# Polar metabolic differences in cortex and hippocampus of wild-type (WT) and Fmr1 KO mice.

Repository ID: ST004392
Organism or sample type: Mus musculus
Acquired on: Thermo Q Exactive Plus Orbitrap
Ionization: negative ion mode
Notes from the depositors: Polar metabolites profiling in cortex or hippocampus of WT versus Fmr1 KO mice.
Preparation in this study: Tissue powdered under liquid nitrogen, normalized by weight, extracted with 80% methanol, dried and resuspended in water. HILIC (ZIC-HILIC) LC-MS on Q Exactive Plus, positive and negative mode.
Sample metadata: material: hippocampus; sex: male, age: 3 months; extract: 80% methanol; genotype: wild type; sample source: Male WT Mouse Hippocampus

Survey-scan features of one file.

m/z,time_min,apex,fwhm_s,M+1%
157.051,11.50,1.5e5,22,-
122.035,11.50,1.4e5,7,-
885.506,11.50,1.2e5,6,-
130.040,11.50,1.2e5,9,-
133.051,11.50,1.2e5,7,-
986.692,11.50,1.1e5,16,-
105.045,11.50,1.1e5,7,-
175.062,11.50,1.1e5,7,-
882.778,11.50,9.3e4,17,-
123.055,11.50,7.9e4,32,-
147.067,11.50,7.1e4,7,-
216.089,11.50,6.3e4,6,-
187.062,11.50,6.0e4,7,-
144.056,11.50,5.9e4,17,-
107.024,11.50,5.8e4,7,-
189.077,11.50,5.3e4,6,-
149.046,11.50,5.1e4,6,-
145.050,11.52,1.9e5,26,-
80.964,11.52,7.8e4,41,-
186.078,11.52,7.3e4,6,-
107.043,11.52,6.4e4,7,-
177.077,11.52,6.2e4,6,-
160.051,11.52,6.2e4,6,-
931.543,11.52,5.4e4,7,-
131.081,11.55,2.2e5,19,-
922.653,11.55,1.3e5,6,-
885.585,11.55,1.2e5,9,-
885.625,11.57,1.3e5,6,-
376.100,11.57,6.8e4,19,-
885.787,11.57,6.5e4,7,-
922.486,11.59,1.4e5,7,-
885.665,11.62,1.4e5,7,-
922.569,11.62,9.1e4,14,-
91.028,11.62,6.0e4,23,-
423.091,11.64,5.7e4,17,-
422.088,11.67,3.4e5,17,-
168.990,11.69,1.5e5,22,-
360.971,11.69,1.1e5,19,9
194.946,11.72,1.8e5,65,-
272.089,11.74,1.1e5,33,14
405.135,11.74,9.6e4,16,-
440.937,11.74,6.6e4,14,-
201.561,11.74,5.4e4,14,-
159.984,11.76,1.9e5,17,-
241.012,11.76,1.7e5,16,5
236.902,11.76,1.2e5,52,-
191.010,11.76,6.0e4,29,-
478.922,11.76,5.2e4,17,-
418.955,11.77,2.7e5,19,10
404.131,11.79,5.8e5,16,-
159.113,11.79,2.1e5,22,-
342.960,11.79,1.1e5,14,-
223.001,11.79,9.7e4,13,-
390.116,11.79,2.6e5,19,-
338.049,11.79,2.5e5,26,13
254.913,11.84,1.4e5,55,-
304.061,11.84,2.5e5,19,10
154.965,11.88,1.1e5,17,-
143.107,11.91,3.6e5,22,-
129.091,11.91,3.2e5,94,-
126.055,11.91,7.0e4,25,-
254.991,11.93,2.6e5,16,-
124.050,11.93,8.2e4,15,-
107.024,11.93,7.6e4,19,-
110.035,11.93,7.4e4,33,-
74.992,11.93,6.9e4,117,-
172.062,11.93,6.0e4,9,-
149.046,11.93,5.4e4,9,-
187.062,11.93,5.3e4,12,-
641.931,11.94,5.6e4,11,-
543.951,11.96,4.6e5,19,29
204.033,11.96,2.0e5,25,-
271.473,11.96,1.0e5,19,-
580.031,11.96,3.8e5,19,-
402.995,11.96,5.5e4,19,-
248.023,12.01,1.8e5,23,-
523.988,12.01,1.2e5,18,-
120.995,12.01,9.6e4,16,-
641.936,12.01,5.4e4,16,-
581.032,12.03,1.1e5,17,-
370.021,12.03,9.4e4,25,19
134.864,12.05,1.0e5,31,-
543.969,12.05,6.8e4,13,-
102.055,12.08,5.0e5,74,-
121.040,12.08,3.2e5,123,-
132.867,12.08,2.2e5,25,-
91.029,12.08,2.0e5,9,-
133.051,12.08,1.9e5,6,-
157.051,12.08,1.8e5,7,-
121.051,12.08,1.8e5,7,-
130.040,12.08,1.8e5,7,-
171.067,12.08,1.8e5,16,-
105.045,12.08,1.5e5,7,-
147.067,12.08,1.1e5,7,-
175.062,12.08,1.1e5,7,-
189.077,12.08,9.9e4,7,-
187.061,12.08,9.8e4,6,-
162.066,12.08,9.7e4,7,-
144.056,12.08,8.3e4,6,-
172.062,12.08,8.0e4,7,-
